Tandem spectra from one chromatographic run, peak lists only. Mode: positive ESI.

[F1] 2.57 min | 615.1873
337.1038[999] | 338.1059[181] | 301.0766[140] | 317.0403[55] | 279.0903[44] | 302.0777[41]

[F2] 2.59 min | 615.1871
337.1051[999] | 338.1074[202] | 301.0719[132] | 339.1118[46]

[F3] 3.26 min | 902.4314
187.1441[999] | 215.1373[613] | 902.4254[348] | 431.2137[233] | 526.2847[218] | 527.2895[189] | 508.2740[187] | 540.2702[183] | 344.1755[180] | 413.2036[174] | 516.3157[170] | 310.1699[168] | 129.1016[154] | 439.2132[141] | 884.4173[139] | 740.3729[133] | 379.2309[132] | 432.2177[131]

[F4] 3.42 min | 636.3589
420.2298[999] | 183.1478[798] | 588.3477[652] | 205.1177[610] | 208.1080[589] | 110.0715[583] | 363.2056[553] | 211.1444[537] | 252.1054[530] | 448.2263[528] | 209.0923[520] | 420.7293[506] | 393.2160[452] | 181.0984[448] | 294.1841[433] | 468.7546[418] | 334.1875[380] | 525.2999[370]

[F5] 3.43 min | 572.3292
183.1492[999] | 211.1443[625] | 252.1067[418] | 365.2023[374] | 110.0706[352] | 519.2651[324] | 448.2307[294] | 413.7304[246] | 379.1721[216] | 308.1880[197] | 282.1824[182] | 478.3031[169] | 334.1877[165] | 265.1271[162] | 205.1154[158] | 414.2338[156] | 159.1085[149] | 325.1890[146]

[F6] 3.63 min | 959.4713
286.1772[999] | 211.1448[228] | 183.1461[107] | 287.1793[72] | 830.3763[57] | 788.1092[55] | 858.3912[52] | 144.1232[49] | 858.9272[46] | 189.1226[43] | 728.7368[43] | 622.0264[42] | 140.0742[40]

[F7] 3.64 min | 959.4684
286.1772[999] | 211.1481[191] | 287.1816[174] | 183.1484[165] | 858.8992[111] | 385.2429[75] | 930.4313[52] | 911.9338[52] | 863.1517[50] | 171.1133[50] | 189.1189[50] | 888.1873[47] | 112.0875[45]

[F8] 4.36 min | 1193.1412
366.1383[999] | 204.0853[627] | 168.0640[510] | 367.1447[382] | 138.0526[351] | 186.0780[287] | 325.1931[158] | 205.0900[146] | 509.3063[127] | 735.4704[95] | 126.0561[95] | 197.1245[91] | 397.2255[91] | 528.1888[87] | 467.2619[87] | 269.1693[81] | 366.2594[80] | 407.1748[78]

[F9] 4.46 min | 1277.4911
366.1397[999] | 138.0553[577] | 204.0865[430] | 168.0650[426] | 186.0764[257] | 183.1484[253] | 213.1577[179] | 310.2142[166] | 367.1451[147] | 126.0544[110] | 169.0656[94] | 144.0642[94] | 354.1786[92] | 862.4830[92] | 552.3151[91] | 663.3898[74] | 453.2505[69] | 407.1649[69]

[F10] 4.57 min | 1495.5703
321.1797[999] | 293.1836[513] | 552.3112[362] | 303.1702[357] | 1441.8025[308] | 322.1951[283] | 291.1704[278] | 531.3210[261] | 1441.5613[198] | 339.1917[185] | 1143.6346[165] | 501.3104[158] | 180.1040[146] | 1491.3280[144] | 1433.7924[135] | 1442.2909[135] | 226.1185[132] | 453.2436[131]

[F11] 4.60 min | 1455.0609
277.1899[999] | 305.1838[802] | 1437.3109[656] | 515.3217[608] | 1437.5619[607] | 1438.0612[435] | 1437.8113[427] | 321.1819[421] | 1438.5524[370] | 1438.3112[335] | 164.1060[332] | 516.3245[286] | 552.3149[270] | 306.1897[256] | 278.1958[252] | 293.1811[224] | 1437.0594[221] | 183.1510[193]

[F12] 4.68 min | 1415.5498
310.2133[999] | 183.1476[665] | 211.1424[515] | 453.2440[503] | 213.1589[455] | 552.3143[423] | 423.2962[374] | 226.1161[334] | 185.1628[312] | 1414.0480[312] | 354.1792[292] | 395.3018[229] | 311.2146[220] | 1361.5096[200] | 1308.7266[186] | 1308.9645[180] | 454.2459[162] | 1361.2729[155]

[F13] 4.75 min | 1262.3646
226.1185[999] | 1072.0571[910] | 268.1642[766] | 410.2419[766] | 1071.5586[759] | 1072.5625[680] | 566.3277[589] | 183.1480[586] | 340.1660[580] | 367.2333[577] | 465.2104[477] | 245.1273[441] | 453.2499[430] | 578.2957[422] | 480.3200[420] | 169.0966[405] | 211.1437[387] | 437.2163[376]

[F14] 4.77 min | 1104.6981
226.1172[999] | 1072.0590[746] | 211.1437[640] | 473.2357[636] | 410.2408[477] | 268.1639[432] | 183.1485[408] | 480.3158[401] | 245.1292[381] | 453.2509[364] | 566.3325[344] | 340.1598[325] | 889.5450[316] | 776.4717[299] | 324.2261[291] | 973.5085[283] | 1071.5583[280] | 1022.5477[271]

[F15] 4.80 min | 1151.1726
226.1178[999] | 410.2414[720] | 183.1470[611] | 211.1444[583] | 584.3068[468] | 268.1646[380] | 340.1638[376] | 776.4614[363] | 473.2393[362] | 318.1423[350] | 677.3853[315] | 245.1290[301] | 367.2300[296] | 584.8082[296] | 453.2482[287] | 465.2124[275] | 683.3777[266] | 1143.6141[262]

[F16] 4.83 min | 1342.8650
226.1175[999] | 410.2413[902] | 244.1616[867] | 340.1632[744] | 566.3267[710] | 183.1483[671] | 1167.6199[646] | 367.2383[644] | 437.2203[628] | 453.2437[617] | 584.8012[613] | 889.5499[609] | 233.1278[604] | 682.3677[598] | 671.3914[582] | 578.3019[550] | 682.8610[544] | 584.3073[528]

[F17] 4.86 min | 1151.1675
226.1180[999] | 584.3057[651] | 183.1507[529] | 211.1434[466] | 340.1562[433] | 245.1220[384] | 198.1259[360] | 268.1651[354] | 584.7968[323] | 282.1816[320] | 410.2415[298] | 437.2163[292] | 318.1411[279] | 578.3048[279] | 344.1959[267] | 453.2398[267] | 473.2419[264] | 324.2299[263]

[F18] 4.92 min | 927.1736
226.1179[999] | 345.1764[737] | 183.1479[503] | 211.1445[300] | 198.1209[275] | 436.2506[236] | 507.2230[205] | 230.1121[190] | 227.1214[175] | 555.3075[169] | 328.1529[164] | 323.1660[148] | 339.2038[145] | 753.4470[144] | 444.2415[141] | 110.0698[134] | 327.1665[127] | 780.4193[124]

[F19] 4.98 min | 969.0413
226.1183[999] | 211.1440[528] | 183.1480[475] | 624.3705[390] | 323.1699[314] | 436.2553[257] | 198.1247[248] | 354.1792[243] | 598.3024[199] | 453.2456[190] | 511.2873[185] | 507.2229[184] | 226.1533[178] | 327.1695[173] | 366.1402[171] | 227.1183[170] | 110.0715[159] | 640.3756[157]

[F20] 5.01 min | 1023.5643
226.1187[999] | 183.1493[538] | 211.1434[506] | 323.1711[363] | 436.2574[273] | 624.3731[249] | 511.2891[242] | 507.2228[227] | 327.1679[220] | 453.2495[212] | 640.3807[206] | 169.1325[199] | 354.1749[192] | 598.3041[191] | 198.1234[190] | 339.2013[168] | 470.2387[165] | 110.0705[161]

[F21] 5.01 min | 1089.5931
226.1185[999] | 183.1478[677] | 211.1431[511] | 436.2538[332] | 198.1213[286] | 511.2859[221] | 169.1331[217] | 453.2444[208] | 327.1625[197] | 323.1707[190] | 354.1777[186] | 101.0686[163] | 227.1207[159] | 624.3696[149] | 226.1545[149] | 470.2370[143] | 408.2568[137] | 465.2213[137]

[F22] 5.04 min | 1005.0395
226.1176[999] | 183.1493[571] | 211.1447[440] | 323.1721[305] | 436.2546[302] | 511.2921[265] | 339.2042[264] | 198.1242[247] | 624.3703[236] | 354.1756[224] | 598.3068[198] | 905.4881[185] | 470.2392[177] | 640.3831[177] | 261.1211[171] | 325.1856[168] | 327.1666[165] | 453.2496[151]

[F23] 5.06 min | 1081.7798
226.1186[999] | 211.1445[539] | 436.2566[407] | 183.1498[378] | 323.1711[299] | 507.2254[288] | 354.1787[281] | 640.3796[250] | 327.1640[244] | 110.0700[242] | 339.2047[224] | 624.3722[222] | 470.2466[221] | 511.2905[210] | 198.1244[207] | 697.3714[205] | 227.1201[200] | 453.2422[192]

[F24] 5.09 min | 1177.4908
226.1190[999] | 341.1809[570] | 436.2550[313] | 211.1436[237] | 183.1483[232] | 323.1731[220] | 905.4869[208] | 1060.6165[202] | 327.1658[171] | 342.1837[167] | 511.2846[161] | 257.1232[150] | 624.3741[146] | 470.2402[145] | 226.1543[142] | 1059.6166[131] | 946.5463[126] | 452.2835[123]

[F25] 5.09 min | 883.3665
226.1177[999] | 183.1490[281] | 211.1423[255] | 323.1704[252] | 341.1785[211] | 624.3702[146] | 507.2246[145] | 640.3707[140] | 115.0850[138] | 436.2526[137] | 198.1240[135] | 227.1174[134] | 511.2802[133] | 342.1879[108] | 422.2403[103] | 598.2993[90] | 354.1776[89] | 339.2042[88]

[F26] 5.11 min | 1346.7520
226.1171[999] | 565.2943[586] | 267.1342[353] | 211.1459[346] | 436.2481[341] | 494.2581[340] | 438.2346[315] | 327.1613[255] | 183.1476[249] | 678.3818[241] | 323.1726[234] | 410.2348[228] | 511.2856[211] | 624.3737[199] | 366.2010[189] | 325.1818[184] | 1059.6138[176] | 198.1239[174]

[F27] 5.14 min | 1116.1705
226.1185[999] | 183.1483[486] | 268.1283[426] | 436.2554[418] | 211.1433[384] | 511.2823[364] | 624.3706[344] | 323.1699[324] | 286.1378[290] | 1059.6206[266] | 381.2133[234] | 598.3052[228] | 862.4734[209] | 339.1972[208] | 453.2453[191] | 448.2308[184] | 399.2223[173] | 572.3322[172]

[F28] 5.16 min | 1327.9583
226.1177[999] | 399.2224[856] | 268.1306[853] | 381.2134[793] | 436.2547[781] | 511.2889[579] | 286.1405[482] | 211.1435[478] | 183.1469[408] | 598.3035[398] | 1059.6157[336] | 1143.6442[332] | 624.3740[330] | 697.3664[303] | 437.2544[276] | 327.1649[252] | 339.2020[240] | 1060.6063[226]

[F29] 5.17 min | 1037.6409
226.1184[999] | 183.1483[744] | 211.1430[569] | 354.1774[294] | 169.1304[289] | 198.1241[286] | 624.3716[277] | 511.2866[274] | 245.1289[267] | 507.2205[259] | 309.1608[225] | 436.2537[224] | 480.3203[209] | 280.1653[202] | 359.2002[187] | 379.1701[186] | 323.1750[178] | 268.1741[177]

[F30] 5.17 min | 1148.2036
226.1182[999] | 323.1700[616] | 436.2495[542] | 211.1426[445] | 183.1502[434] | 203.1195[420] | 197.1286[370] | 598.2988[337] | 1143.6462[300] | 511.2881[287] | 470.2405[277] | 110.0702[255] | 1144.6422[251] | 252.1094[240] | 245.1269[225] | 342.1844[214] | 184.1519[209] | 257.1261[208]

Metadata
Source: Homo sapiens
Instrument: maXis
Study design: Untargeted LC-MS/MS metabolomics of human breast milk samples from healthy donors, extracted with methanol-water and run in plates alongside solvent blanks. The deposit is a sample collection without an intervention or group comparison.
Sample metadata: clinical group: healthy; extract: methanol-water (4:1); method: positive ESI, C18 RP-UPLC, maXis Impact, 5 uL injection; material: breast milk
Accession: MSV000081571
